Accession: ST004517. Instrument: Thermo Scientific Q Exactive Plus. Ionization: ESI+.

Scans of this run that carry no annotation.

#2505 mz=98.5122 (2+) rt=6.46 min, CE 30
m/e	Abund
53.0393	72
55.0549	141
56.9430	53
57.0157	51
57.9355	125
68.0979	357
70.0657	105
71.0498	69
71.5423	52
72.9379	166
79.0546	357
81.0703	1000
87.0040	297
88.0047	94
97.0098	69
101.5051	59
113.9638	175
115.9640	97
116.9951	73
120.7143	53
131.9750	119

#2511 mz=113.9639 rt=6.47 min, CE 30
m/e	Abund
54.8573	525
59.1994	587
62.3832	448
69.4432	713
69.4463	642
97.4245	1000

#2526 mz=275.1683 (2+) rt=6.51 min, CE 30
m/e	Abund
55.0550	209
57.0707	79
68.3956	388
70.0658	82
74.6069	77
83.0859	551
85.0433	68
97.4266	160
108.0808	87
113.0366	69
115.7307	74
126.0914	1000
150.1284	95
156.8707	81
159.1166	79
168.1026	230
221.6574	283
230.1708	78
257.1513	156
363.2297	148
462.2158	87
536.3567	85

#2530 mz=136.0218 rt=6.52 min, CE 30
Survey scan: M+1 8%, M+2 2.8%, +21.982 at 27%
m/e	Abund
53.8022	494
70.6014	453
82.2363	436
107.0210	431
107.3598	423
136.0220	1000

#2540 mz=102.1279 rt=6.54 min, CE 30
m/e	Abund
52.9741	274
53.1509	293
60.3995	284
68.5946	1000
76.7002	249
80.2142	254
85.0947	260
97.4264	578

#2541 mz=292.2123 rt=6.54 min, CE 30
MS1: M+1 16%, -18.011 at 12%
m/e	Abund
58.0345	397
130.0655	675
131.0686	636
193.1236	481
211.1343	661
229.1436	1000
267.9204	428
277.1647	405

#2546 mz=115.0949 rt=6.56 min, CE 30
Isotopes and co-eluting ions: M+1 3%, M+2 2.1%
m/e	Abund
69.0762	929
69.0798	1000
97.4225	527
110.9046	418
112.7569	556

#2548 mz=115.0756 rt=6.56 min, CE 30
m/e	Abund
59.9615	806
64.6427	858
69.6574	791
70.6023	1000

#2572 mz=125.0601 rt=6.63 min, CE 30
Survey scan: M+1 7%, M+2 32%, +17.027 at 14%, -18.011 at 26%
m/e	Abund
55.9445	288
62.1755	270
68.6041	1000
97.4256	675
110.9895	300

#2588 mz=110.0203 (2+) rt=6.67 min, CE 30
m/e	Abund
52.2992	640
61.3063	560
63.9732	546
69.9910	1000
75.7107	578
85.1520	549
97.4262	743
119.4218	628

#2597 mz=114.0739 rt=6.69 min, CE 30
m/e	Abund
63.7853	942
67.1319	981
72.5396	975
101.6967	1000

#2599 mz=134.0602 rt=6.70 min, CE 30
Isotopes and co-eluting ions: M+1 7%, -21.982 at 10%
m/e	Abund
55.3673	197
57.6283	190
67.7978	1000
67.8019	816
68.0486	206
87.2520	238
97.4217	412
97.4281	453

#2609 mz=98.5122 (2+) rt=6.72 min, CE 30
m/e	Abund
53.0392	110
54.1474	57
55.0549	205
57.9356	131
62.0989	59
62.4594	55
70.0656	106
70.5849	56
71.0499	70
72.9376	80
79.0547	393
81.0703	1000
87.0042	352
88.0044	93
89.0004	64
97.0095	122
98.5121	106
113.9639	262
124.0130	56
125.1408	61
131.9746	123

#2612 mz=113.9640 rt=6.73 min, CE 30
m/e	Abund
58.0236	180
64.9221	187
68.0970	524
68.1011	1000

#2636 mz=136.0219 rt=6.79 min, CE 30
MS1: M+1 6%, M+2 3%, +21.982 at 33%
m/e	Abund
52.5974	291
64.1832	297
71.9536	318
100.1358	328
104.3266	353
136.0220	1000

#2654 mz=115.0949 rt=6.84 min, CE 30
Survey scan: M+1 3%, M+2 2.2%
m/e	Abund
54.5635	230
66.0742	210
68.4334	474
68.4373	1000
68.7963	196
72.6147	228
81.4379	211
86.3578	207
97.4240	544
99.3192	235

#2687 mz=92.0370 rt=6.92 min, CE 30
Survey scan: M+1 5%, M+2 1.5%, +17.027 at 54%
m/e	Abund
52.0925	331
70.6016	378
83.9293	387
89.0022	1000

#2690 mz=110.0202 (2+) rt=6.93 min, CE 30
m/e	Abund
58.8106	975
77.0314	868
98.4950	909
106.3528	869
178.3265	994
183.4429	986
193.0730	1000
203.3506	934

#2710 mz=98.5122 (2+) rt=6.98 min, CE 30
m/e	Abund
55.0550	179
56.8230	67
57.9355	221
67.7595	755
69.0707	79
70.0658	101
71.0498	113
72.9378	151
79.0547	306
81.0702	1000
87.0044	323
88.0046	118
90.9478	81
93.3250	67
93.6357	74
97.0098	178
98.5122	101
113.9638	218
115.9640	87
131.9744	103
156.5430	67
171.6762	69

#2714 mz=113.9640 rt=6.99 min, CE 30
m/e	Abund
53.9024	105
57.3566	121
67.8131	1000
91.6887	102
92.0346	108
95.2690	99
97.4210	247
97.4277	353

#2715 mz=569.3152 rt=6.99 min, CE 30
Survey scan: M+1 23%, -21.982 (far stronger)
m/e	Abund
70.0658	6
284.9895	6
473.5755	6
569.3153	1000

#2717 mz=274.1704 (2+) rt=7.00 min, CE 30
m/e	Abund
51.8881	33
56.5273	41
58.0422	40
58.2298	36
67.8133	322
67.8173	77
73.0290	302
80.0546	234
82.6803	41
87.0444	64
89.0599	1000
90.0634	83
97.4256	192
102.0678	90
124.0812	98
133.0863	342
143.7081	40
177.0062	35
177.1120	90
473.2268	41

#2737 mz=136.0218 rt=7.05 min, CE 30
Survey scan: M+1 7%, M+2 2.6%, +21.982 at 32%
m/e	Abund
70.9342	285
136.0216	1000

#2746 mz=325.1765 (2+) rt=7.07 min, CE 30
m/e	Abund
55.0550	93
59.0498	29
73.0290	31
83.0859	266
86.0963	22
87.0443	291
89.0600	149
103.0391	35
126.0915	1000
127.0951	33
131.0703	23
133.0863	84
136.0758	97
164.0709	176
165.0550	45
177.1133	25
182.0815	262
183.0659	28
200.0925	106
308.1524	21
325.1743	62

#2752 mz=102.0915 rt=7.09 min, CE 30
m/e	Abund
57.2605	1000
66.7666	882
71.3957	879
74.4371	995
74.9986	956

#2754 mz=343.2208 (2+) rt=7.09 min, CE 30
m/e	Abund
51.7883	42
62.6829	37
70.6068	45
72.0815	60
73.0293	82
86.0968	215
87.0442	1000
89.0600	443
95.8610	38
131.0714	58
133.0860	298
177.1124	57
199.1259	45
199.1838	48
206.6336	39
208.4799	43
213.1596	60
272.6723	46
274.1692	43
276.0655	41
296.3889	43
325.6987	48
394.9146	51
651.7999	48

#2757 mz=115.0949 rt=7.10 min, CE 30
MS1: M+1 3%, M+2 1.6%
m/e	Abund
61.3018	831
71.2795	984
83.1701	945
89.4085	852
95.4584	1000

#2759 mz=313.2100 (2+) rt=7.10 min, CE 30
m/e	Abund
73.0291	82
80.0551	41
84.0812	54
87.0448	38
89.0599	445
90.0636	37
97.4242	34
102.0684	38
105.0701	37
111.0448	34
114.9708	35
118.0583	56
120.0810	1000
123.0445	54
133.0861	272
135.5639	38
149.0606	35
155.0992	47
163.9669	33
166.0864	81
177.1124	111
190.1058	38
199.1262	62
213.5281	33
235.1068	48
296.1835	129
313.2137	37
415.2521	40

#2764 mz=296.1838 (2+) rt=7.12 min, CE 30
m/e	Abund
55.5501	29
58.0422	38
58.2268	26
59.0499	43
68.0610	114
68.0652	84
73.0290	219
75.2973	27
80.0548	205
87.0443	76
89.0599	1000
90.0634	44
97.4271	57
102.0678	103
107.0706	32
117.3345	27
124.0811	60
130.0865	33
133.0862	445
146.0938	35
177.1122	101
233.3801	27
283.1768	39
299.0625	66
299.4645	28
399.6538	33
479.1593	30
534.5169	27

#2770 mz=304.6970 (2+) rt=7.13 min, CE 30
m/e	Abund
51.9732	30
58.0422	45
67.7882	310
73.0290	172
80.0550	90
84.0451	43
84.0808	39
87.0444	74
89.0599	1000
97.4216	100
97.4283	58
102.0679	60
111.1170	40
124.0813	45
126.0913	42
130.0497	43
133.0861	422
138.0919	33
155.0997	73
164.0710	164
177.1123	139
180.1024	197
182.0811	48
199.1255	53
221.1384	42
459.2836	42
463.9753	32
472.0625	31

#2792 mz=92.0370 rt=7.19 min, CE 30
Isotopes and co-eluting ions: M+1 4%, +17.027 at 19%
m/e	Abund
52.0189	702
89.0022	1000

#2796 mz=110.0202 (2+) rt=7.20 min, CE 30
m/e	Abund
64.0087	776
97.4246	1000
100.2765	945
163.8561	756

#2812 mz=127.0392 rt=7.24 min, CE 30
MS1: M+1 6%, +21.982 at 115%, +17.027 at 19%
m/e	Abund
52.9249	840
56.7191	995
61.3646	911
89.6010	1000
97.9084	937
99.8753	973

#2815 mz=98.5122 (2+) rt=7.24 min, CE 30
m/e	Abund
55.0550	119
55.9594	55
57.9356	198
69.0417	57
70.0661	140
71.0499	107
72.9377	114
79.0547	330
81.0703	1000
83.2837	60
87.0043	232
89.2951	81
90.9480	99
111.0201	63
113.9639	189
131.9744	114
160.1634	71

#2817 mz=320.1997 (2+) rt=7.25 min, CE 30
m/e	Abund
58.6079	62
67.7733	388
67.7774	338
70.0661	75
73.0291	120
78.2057	76
87.0443	621
89.0599	1000
89.4841	81
97.4242	342
103.0392	603
103.0754	101
109.0573	113
133.0862	571
147.0663	88
153.0839	87
162.0880	67
177.1127	143
180.1023	103
195.1126	234
206.1143	122
235.1178	73
236.1681	68
302.1599	76
303.1740	161
320.1974	204
324.1834	76
368.4755	84

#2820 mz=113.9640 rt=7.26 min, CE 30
m/e	Abund
51.4886	383
53.3486	389
53.3752	383
66.6134	399
67.9495	378
69.1396	1000
69.1430	554
87.2391	396
97.4265	732

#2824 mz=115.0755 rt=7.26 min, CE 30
m/e	Abund
74.6687	865
77.0693	863
101.8988	929
104.5844	1000

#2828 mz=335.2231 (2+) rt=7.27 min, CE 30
m/e	Abund
73.0292	137
80.0549	112
84.0813	52
87.0442	91
89.0599	1000
90.0631	44
97.4274	169
102.0676	230
106.3130	49
120.0808	56
133.0859	500
134.0903	51
155.0999	136
177.0541	57
177.1134	255
199.1249	95
221.1391	140
222.8525	46
236.9238	46
318.1958	272
318.6986	89
342.0593	51
353.5140	45
371.2274	48
415.2520	56
439.6014	46
459.2807	66
670.8164	52

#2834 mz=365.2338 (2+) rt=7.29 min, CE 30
m/e	Abund
58.0420	51
59.0497	40
68.4925	45
68.4963	58
73.0290	106
73.0655	39
80.0550	60
87.0443	1000
88.0478	59
89.0599	578
90.0631	42
97.4216	33
97.4276	35
103.0392	48
113.0600	52
131.0708	88
133.0862	388
177.1126	109
199.1253	32
221.1390	63
250.6578	36
296.1844	37
339.2021	41
347.7161	177
348.2152	55
459.2820	36
503.3108	33
518.3206	31

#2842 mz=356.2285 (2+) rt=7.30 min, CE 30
m/e	Abund
59.0499	43
73.0290	106
87.0443	1000
89.0600	203
101.0599	122
103.0393	38
131.0704	36
133.0861	138
147.0652	20
177.1126	43
283.1754	31
339.2024	196
340.2082	33
356.2291	25

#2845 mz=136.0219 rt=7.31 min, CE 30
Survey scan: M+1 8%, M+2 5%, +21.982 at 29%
m/e	Abund
69.9864	730
97.6624	294
109.5552	276
136.0220	1000

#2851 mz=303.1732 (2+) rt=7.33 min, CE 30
m/e	Abund
59.0497	117
68.3322	255
69.0705	86
73.0289	199
73.0655	112
80.0546	65
87.0444	417
89.0599	794
97.4218	95
102.0679	116
103.0392	328
103.0754	68
109.0575	84
115.0756	733
119.0859	210
130.9953	62
131.0706	104
133.0861	342
159.1168	361
163.1120	74
177.1128	109
180.1023	179
203.1435	1000
204.1469	81
221.1541	270
231.1375	56
249.1484	79
267.1585	55

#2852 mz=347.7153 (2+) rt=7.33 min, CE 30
m/e	Abund
59.0499	51
68.5366	39
68.5404	39
69.0343	31
73.0289	87
73.0654	25
80.0548	38
87.0443	1000
88.0478	48
89.0599	681
90.0634	25
97.4258	34
102.0677	50
103.0391	40
113.0599	66
115.0758	50
130.0870	25
131.0708	61
133.0862	313
155.0990	32
175.0970	46
177.1122	151
199.1251	63
203.1439	101
221.1377	40
221.1564	33
285.1711	28
503.3106	30

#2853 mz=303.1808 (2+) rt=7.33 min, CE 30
m/e	Abund
59.0498	119
68.8878	77
69.0707	96
73.0291	85
73.0656	100
80.0550	98
87.0443	319
89.0600	559
97.0650	104
97.4247	108
103.0393	185
115.0756	745
119.0856	279
124.0816	52
131.0705	75
133.0862	296
159.1172	492
161.1323	54
163.1117	66
175.1473	52
177.1120	75
180.1026	158
203.1434	1000
204.1472	78
221.1540	282
231.1383	61
249.1486	59
267.1596	61

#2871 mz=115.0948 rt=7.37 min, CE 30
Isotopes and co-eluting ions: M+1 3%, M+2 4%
m/e	Abund
54.7849	184
58.5262	180
63.3943	230
97.4240	1000

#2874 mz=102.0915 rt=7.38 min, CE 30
m/e	Abund
60.9311	240
62.5964	218
68.8873	1000
94.4392	249
97.4223	403

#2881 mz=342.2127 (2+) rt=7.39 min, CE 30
m/e	Abund
59.0499	223
68.7701	178
73.0290	93
87.0443	729
89.0599	1000
97.4238	74
103.0390	485
103.0757	123
107.0700	73
109.0575	167
110.0716	73
131.0707	185
133.0860	636
134.0905	73
147.0659	99
151.0969	60
153.0840	128
175.0972	132
177.1117	242
199.1257	78
221.1386	94
296.2338	60
300.8714	60
316.1802	713
316.6836	225
325.1875	138
325.2232	93
406.5137	65

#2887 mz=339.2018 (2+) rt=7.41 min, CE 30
m/e	Abund
50.5613	39
58.0421	51
59.0500	95
60.5230	40
64.6096	40
73.0290	204
80.0549	48
83.0861	75
86.0605	113
87.0443	996
89.0598	534
101.0598	1000
102.0680	54
103.0390	62
117.0911	59
126.0916	145
131.0707	56
133.0860	252
177.1128	82
196.0973	282
212.1296	119
214.1075	324
217.9774	49
254.2104	44
333.5144	56
405.9098	51
492.1172	54
622.1250	48

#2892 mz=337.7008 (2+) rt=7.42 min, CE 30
m/e	Abund
51.8040	41
54.1288	42
59.0498	91
82.1670	39
82.2002	40
87.0443	199
89.0599	1000
91.7220	42
97.4210	69
97.4278	152
101.0595	58
133.0859	429
143.7820	41
166.0903	146
177.1130	119
188.1035	140
193.4567	47
210.1167	130
217.1297	40
232.1293	82
329.1895	105
437.2354	172
481.2638	365
482.2680	64
525.2902	396
526.2939	73
569.3149	141
657.3668	103

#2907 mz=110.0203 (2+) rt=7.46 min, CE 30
m/e	Abund
62.7112	292
68.4674	1000
68.4715	478
97.4238	672

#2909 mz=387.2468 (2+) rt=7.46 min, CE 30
m/e	Abund
59.0500	44
68.4294	92
73.0290	106
73.0654	40
80.0548	103
87.0442	1000
88.0475	34
89.0598	703
90.0632	29
97.4224	32
102.0678	66
103.0391	35
124.0813	31
131.0703	103
133.0860	415
134.0891	29
175.0967	42
177.1123	133
219.1232	36
221.1387	69
228.6440	76
229.1458	41
229.6518	35
243.1529	48
250.6573	46
369.7285	172
370.2307	66
371.2285	47
